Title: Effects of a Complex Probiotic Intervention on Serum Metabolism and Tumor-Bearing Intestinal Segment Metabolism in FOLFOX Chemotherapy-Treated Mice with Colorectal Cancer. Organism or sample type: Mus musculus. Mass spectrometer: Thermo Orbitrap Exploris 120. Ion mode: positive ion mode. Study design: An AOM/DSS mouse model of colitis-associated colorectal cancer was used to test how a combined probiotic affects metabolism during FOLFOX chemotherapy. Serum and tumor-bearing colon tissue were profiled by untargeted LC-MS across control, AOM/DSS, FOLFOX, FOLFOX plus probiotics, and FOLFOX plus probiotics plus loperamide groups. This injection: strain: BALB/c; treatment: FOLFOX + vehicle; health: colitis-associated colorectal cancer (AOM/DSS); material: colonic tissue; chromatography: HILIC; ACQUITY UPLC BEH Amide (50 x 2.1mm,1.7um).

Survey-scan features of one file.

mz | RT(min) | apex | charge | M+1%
416.095 | 2.65 | 1.8e5 | - | -
222.055 | 2.65 | 1.8e5 | - | -
468.041 | 2.65 | 1.6e5 | - | -
271.097 | 2.65 | 1.5e5 | - | -
460.045 | 2.65 | 1.5e5 | - | -
256.121 | 2.65 | 1.4e5 | - | -
141.041 | 2.65 | 1.3e5 | - | -
252.102 | 2.65 | 1.3e5 | - | -
318.077 | 2.65 | 1.2e5 | - | -
449.005 | 2.65 | 1.2e5 | - | -
186.036 | 2.65 | 1.1e5 | - | -
413.939 | 2.65 | 1.0e5 | - | -
199.039 | 2.65 | 9.7e4 | - | -
284.046 | 2.65 | 9.1e4 | - | -
148.114 | 2.66 | 1.1e6 | 1 | 8
614.483 | 2.66 | 1.2e5 | - | -
225.029 | 2.67 | 1.5e5 | - | -
139.018 | 2.67 | 1.4e5 | - | -
260.197 | 2.68 | 2.9e5 | - | -
104.091 | 2.68 | 1.9e5 | - | -
123.040 | 2.68 | 1.4e5 | - | -
399.271 | 2.68 | 1.3e5 | - | -
385.996 | 2.68 | 1.3e5 | - | -
158.067 | 2.70 | 7.6e5 | - | -
144.032 | 2.70 | 2.9e5 | - | -
247.111 | 2.70 | 2.4e5 | - | -
394.062 | 2.70 | 1.1e5 | - | -
345.022 | 2.70 | 1.1e5 | - | -
265.956 | 2.70 | 9.8e4 | - | -
388.973 | 2.70 | 9.6e4 | - | -
370.022 | 2.70 | 9.2e4 | - | -
180.049 | 2.71 | 3.4e5 | - | -
142.976 | 2.71 | 2.5e5 | - | -
265.077 | 2.71 | 2.2e5 | - | -
143.035 | 2.71 | 2.2e5 | - | -
239.103 | 2.71 | 2.1e5 | - | -
160.045 | 2.71 | 1.1e5 | - | -
240.058 | 2.71 | 1.0e5 | - | -
187.048 | 2.71 | 9.2e4 | - | -
182.032 | 2.72 | 5.1e5 | - | -
